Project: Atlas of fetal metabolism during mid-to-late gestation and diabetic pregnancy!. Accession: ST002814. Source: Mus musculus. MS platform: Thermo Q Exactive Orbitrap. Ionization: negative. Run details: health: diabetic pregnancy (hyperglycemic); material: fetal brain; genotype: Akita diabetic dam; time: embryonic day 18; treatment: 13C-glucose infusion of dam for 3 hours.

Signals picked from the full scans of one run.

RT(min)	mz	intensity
5.06	387.1161	5.7e4
5.06	259.1290	5.7e4
5.06	264.0868	5.2e4
5.06	125.9893	4.5e4
5.06	329.0647	4.1e4
5.06	116.0489	3.6e4
5.06	180.0321	3.5e4
5.06	407.1709	3.4e4
5.06	204.0787	2.7e4
5.06	316.1151	2.3e4
5.06	142.0645	2.2e4
5.06	182.9766	2.0e4
5.06	316.0328	1.3e4
5.11	425.1082	1.4e5
5.11	137.0340	1.3e5
5.11	380.9872	1.1e5
5.11	403.1106	9.5e4
5.11	346.0895	8.0e4
5.11	467.1163	7.4e4
5.11	347.0168	7.2e4
5.11	337.0792	6.4e4
5.11	155.0446	6.2e4
5.11	344.0737	5.7e4
5.11	299.0065	4.3e4
5.11	437.1674	3.3e4
5.11	636.1948	2.5e4
5.11	430.1463	2.3e4
5.11	203.1139	2.0e4
5.11	182.9778	1.9e4
5.11	367.1164	1.8e4
5.16	198.9609	1.7e5
5.16	373.0526	1.1e5
5.16	298.9623	8.1e4
5.16	99.0071	7.6e4
5.16	199.0733	6.4e4
5.16	116.9269	5.2e4
5.16	236.9923	4.1e4
5.16	222.0216	2.4e4
5.16	277.0139	2.3e4
5.16	447.0894	2.1e4
5.16	458.9643	1.9e4
5.16	392.0772	1.8e4
5.22	136.0388	2.0e5
5.22	407.0668	1.8e5
5.22	225.0328	1.1e5
5.22	182.9551	9.6e4
5.22	450.9783	6.1e4
5.22	406.0712	5.2e4
5.22	261.0112	4.7e4
5.22	154.0493	4.6e4
5.22	437.0375	3.4e4
5.22	184.9511	3.3e4
5.22	137.0260	3.1e4
5.22	493.0207	2.7e4
5.22	203.1569	2.5e4
5.22	425.0775	2.3e4
5.22	230.9851	2.1e4
5.27	199.0066	2.1e5
5.27	317.0170	1.9e5
5.27	199.0641	1.6e5
5.27	621.1074	1.4e5
5.27	80.9728	1.0e5
5.27	399.0500	9.5e4
5.27	503.0543	8.4e4
5.27	302.0140	8.3e4
5.27	265.0086	7.5e4
5.27	477.0579	6.7e4
5.27	610.1678	6.0e4
5.27	632.1501	5.7e4
5.27	199.0171	5.4e4
5.27	643.0895	5.4e4
5.27	429.0482	4.7e4
5.27	199.0514	4.6e4
5.27	199.0770	4.5e4
5.27	78.9570	3.8e4
5.27	399.1083	3.7e4
5.27	203.0294	3.3e4
5.27	381.0660	3.3e4
5.27	629.0930	3.0e4
5.27	511.0400	2.9e4
5.27	182.9451	2.2e4
5.27	239.0164	2.2e4
5.27	397.0330	2.1e4
5.27	293.1134	1.9e4
5.27	502.0578	1.9e4
5.27	441.0815	1.6e4
5.27	172.9968	1.6e4
5.27	113.0592	1.5e4
5.32	199.1119	1.8e5
5.32	121.0491	6.5e4
5.32	379.0140	5.7e4
5.32	191.0878	5.6e4
5.32	443.0450	5.5e4
5.32	129.0333	4.0e4
5.32	398.0529	3.3e4
5.32	413.0450	3.2e4
5.32	224.0366	3.2e4
5.32	217.0147	2.4e4
5.32	157.0240	2.2e4
5.32	191.0073	2.1e4
5.32	603.0132	2.1e4
5.32	89.0011	2.0e4
5.32	297.0134	1.9e4
5.32	514.0967	1.8e4
5.32	398.8709	1.6e4
5.32	421.1292	1.2e4
5.37	199.0675	2.2e5
5.37	381.0296	2.0e5
5.37	199.0465	1.8e5
5.37	191.0477	8.1e4
5.37	190.9475	6.8e4
5.37	191.0274	6.1e4
5.37	422.1420	5.6e4
5.37	388.0799	4.5e4
5.37	199.0581	4.2e4
5.37	373.1003	4.0e4
5.37	128.9786	3.7e4
5.37	261.0050	3.4e4
5.37	359.0744	3.3e4
5.37	295.9954	2.4e4
5.37	171.0398	2.3e4
5.37	464.1031	2.3e4
5.37	190.9824	2.2e4
5.37	254.9942	2.1e4
5.37	381.9876	1.8e4
5.42	146.0807	1.6e5
5.42	390.0786	1.6e5
5.42	198.9636	1.4e5
5.42	293.9962	1.0e5
5.42	182.8986	9.0e4
5.42	222.0969	7.4e4
5.42	363.1047	6.9e4
5.42	442.1213	6.7e4
5.42	371.9729	5.9e4
5.42	110.0344	5.1e4
5.42	182.9738	3.5e4
5.42	277.0237	3.4e4
5.42	379.9909	3.2e4
5.42	363.0721	3.0e4
5.42	411.0293	2.7e4
5.42	286.9905	2.0e4
5.42	324.9920	2.0e4
5.42	305.0005	1.9e4
5.42	305.0800	1.9e4
5.42	226.9529	1.3e4
5.48	372.9693	2.1e5
5.48	173.0552	2.0e5
5.48	171.0648	1.6e5
5.48	420.1260	7.9e4
5.48	191.0255	3.7e4
5.48	433.1921	3.5e4
5.48	159.0282	3.3e4
5.48	129.0570	3.1e4
5.48	412.1081	3.0e4
5.48	81.0443	2.5e4
5.48	228.0865	2.0e4
5.48	326.9827	1.8e4
5.48	402.1059	1.7e4
5.48	414.1241	1.6e4
5.48	109.0391	1.6e4
5.52	115.0020	1.1e5
5.52	343.0518	8.1e4
5.52	376.1169	6.6e4
5.52	140.9847	6.5e4
5.52	264.0591	6.4e4
5.52	187.0959	5.2e4
5.52	116.0658	3.7e4
5.52	125.0340	3.6e4
5.52	465.0868	3.4e4
5.52	116.0741	2.8e4
5.52	129.0127	2.8e4
5.52	453.1642	2.6e4
5.52	279.0975	2.4e4
5.52	243.0742	2.1e4
5.52	127.0749	1.9e4
5.52	379.0994	1.8e4
5.52	191.0535	1.7e4
5.52	450.9463	1.6e4
5.52	326.0593	1.6e4
5.52	138.9860	1.5e4
5.52	158.0807	1.3e4
5.52	253.2161	1.2e4
5.58	435.0876	9.3e4
5.58	182.9547	9.2e4
5.58	433.1210	8.1e4
5.58	250.0711	8.0e4
5.58	190.9903	7.5e4
5.58	265.0433	7.3e4
5.58	148.0613	4.7e4
5.58	345.0215	4.0e4
5.58	395.0938	3.3e4
5.58	338.0717	2.2e4
5.58	152.0217	1.9e4
5.58	214.0207	1.8e4
5.58	305.0357	1.7e4
5.58	362.1124	1.6e4
5.58	185.0421	1.6e4
5.58	386.1806	1.5e4
5.63	182.9362	1.2e5
5.63	182.9871	1.0e5
5.63	116.0565	6.4e4
5.63	184.9666	5.4e4
5.63	171.0761	5.2e4
5.63	116.0831	4.5e4
5.63	191.0446	4.4e4
5.63	129.0018	4.2e4
5.63	184.9324	4.0e4
5.63	213.0003	3.1e4
5.63	192.0866	3.0e4
5.63	454.1483	3.0e4
5.63	417.0770	2.8e4
5.63	487.1297	2.7e4
5.63	182.9980	2.7e4
5.63	433.0719	2.6e4
5.63	308.0980	2.5e4
5.63	96.9832	2.3e4
5.63	210.9849	2.2e4
5.63	188.9378	2.2e4
5.63	280.1038	2.1e4
5.63	327.0434	2.1e4
5.63	168.0569	2.0e4
5.63	306.0566	1.9e4
5.63	243.0203	1.8e4
5.63	248.0789	1.6e4
5.63	290.0282	1.5e4
5.63	127.0133	1.2e4
5.69	143.0446	1.0e5
5.69	784.1473	1.0e5
5.69	183.0268	8.3e4
5.69	391.5699	5.4e4
5.69	302.1346	4.7e4
5.69	150.0406	4.7e4
5.69	276.9306	4.5e4
5.69	371.0816	4.1e4
5.69	116.1026	3.4e4
5.69	400.0901	2.1e4
5.69	166.9559	1.8e4
5.69	215.0461	1.7e4
5.69	194.9898	1.7e4
5.69	140.9766	1.6e4
5.74	105.0178	1.3e5
5.74	94.9689	3.1e4
5.74	298.9125	3.0e4
5.74	455.0955	2.8e4
5.74	205.0815	2.6e4
5.74	342.0417	2.1e4
5.74	377.1409	2.0e4
5.74	360.1038	2.0e4
5.74	94.9759	1.5e4
5.74	352.0329	1.2e4
5.80	149.0439	1.9e5
5.80	165.0753	1.5e5
5.80	236.0037	1.2e5
5.80	116.9269	9.1e4
5.80	194.9045	7.0e4
5.80	296.0725	5.4e4
5.80	253.0303	3.6e4
5.80	134.9715	2.2e4
5.80	302.0540	2.0e4
5.80	283.0773	1.9e4
5.80	220.9352	1.8e4
5.80	108.0278	1.7e4
5.80	174.9533	1.6e4
5.80	246.1085	1.6e4
5.85	254.0328	1.0e5
5.85	182.8963	9.2e4
5.85	114.0219	5.7e4
5.85	222.0428	4.7e4
5.85	177.0393	4.6e4
5.85	240.0535	4.2e4
5.85	145.0603	4.0e4
5.85	173.9562	3.3e4
5.85	189.0751	3.3e4
5.85	423.0880	3.3e4
5.85	138.0214	3.0e4
5.85	305.0102	2.7e4
5.85	154.0470	2.0e4
5.85	232.0638	2.0e4
5.85	166.0456	1.6e4
5.85	310.1286	1.6e4
5.85	160.0059	1.4e4
5.85	363.0199	1.4e4
5.90	88.0388	1.3e5
5.90	131.0446	1.2e5
5.90	187.1074	1.0e5
5.90	114.0675	8.3e4
5.90	184.0600	7.8e4
5.90	212.0220	7.7e4
5.90	429.1496	5.3e4
5.90	166.0165	3.8e4
5.90	180.0929	3.7e4
5.90	114.0578	3.7e4
5.90	154.9457	3.5e4
5.90	305.0617	3.5e4
5.90	402.0920	3.2e4
5.90	377.1548	3.1e4
5.90	414.1503	2.8e4
5.90	196.0274	2.6e4
5.90	406.9009	2.5e4
5.90	170.0808	2.0e4
5.90	257.9237	1.6e4
5.95	354.0305	2.2e5
5.95	300.0383	2.2e5
5.95	372.0922	2.0e5
5.95	226.0378	1.7e5
5.95	252.1079	1.1e5
5.95	216.0864	9.6e4
5.95	242.0400	7.7e4
5.95	413.1348	7.3e4
5.95	117.0646	6.2e4
5.95	135.0220	5.2e4
5.95	229.0469	4.6e4
5.95	217.1179	3.2e4
5.95	317.1104	2.6e4
5.95	215.0914	2.5e4
5.95	362.9680	2.3e4
5.95	182.9273	2.2e4
5.95	312.1188	2.0e4
5.95	115.0515	2.0e4
5.95	175.0597	1.9e4
5.95	178.0530	1.9e4
5.95	174.0758	1.8e4
5.95	201.0867	1.7e4
5.95	112.0388	1.6e4
5.95	369.1108	1.5e4
5.95	172.0451	1.5e4
6.00	334.9902	2.0e5
6.00	239.0025	1.5e5
6.00	316.9795	1.3e5
6.00	354.0817	1.0e5
6.00	114.0413	8.9e4
6.00	405.1027	8.5e4
6.00	594.2083	6.8e4
6.00	135.0437	6.5e4
6.00	399.0949	6.4e4
6.00	333.9939	5.5e4
6.00	361.1391	5.2e4
6.00	333.0110	5.2e4
6.00	218.0212	4.8e4
6.00	336.8972	4.2e4
6.00	238.0061	4.0e4
6.00	235.9525	3.8e4
6.00	163.0386	3.4e4
6.00	392.0572	3.4e4
6.00	114.0181	3.3e4
6.00	315.9833	3.3e4
6.00	332.1340	3.0e4
6.00	255.0175	3.0e4
6.00	220.0814	3.0e4
6.00	255.0340	2.7e4
6.00	152.5331	2.6e4
6.00	308.0117	2.3e4
6.00	369.0971	2.3e4
6.00	118.0678	2.2e4
6.00	86.0232	2.2e4
6.00	218.0295	2.1e4
6.00	277.0854	2.1e4
6.00	93.0330	1.8e4
6.00	329.1230	1.8e4
6.00	137.9851	1.6e4
6.05	308.9940	1.4e5
6.05	211.0381	1.1e5
6.05	252.0649	1.1e5
6.05	282.0834	1.0e5
6.05	159.0759	6.9e4
6.05	167.0117	6.3e4
6.05	182.9954	6.2e4
6.05	294.0868	6.1e4
6.05	114.0877	5.6e4
6.05	279.0518	4.6e4
6.05	114.0232	4.1e4
6.05	324.0560	3.4e4
6.05	338.0026	3.0e4
6.05	378.1029	2.9e4
6.05	371.1081	2.7e4
6.05	335.0413	2.4e4
6.05	232.0926	2.4e4
6.05	283.0673	2.2e4
6.05	166.0211	2.1e4
6.05	602.2405	1.9e4
6.05	320.0611	1.5e4
6.10	164.0372	2.1e5
6.10	309.0452	1.3e5
6.10	134.9861	9.3e4
6.10	135.0455	7.8e4
6.10	326.0716	6.8e4
6.10	273.0277	6.1e4
6.10	331.0694	4.3e4
6.10	356.1186	3.0e4
6.10	330.0659	2.9e4
6.10	135.0352	2.9e4
6.10	144.0650	2.6e4
6.10	135.0070	1.9e4
6.10	135.0397	1.8e4
6.10	160.0236	1.7e4
6.10	157.0104	1.7e4
6.10	244.1180	1.6e4
6.10	162.0393	1.5e4
6.16	341.1704	1.3e5
6.16	245.1132	9.2e4
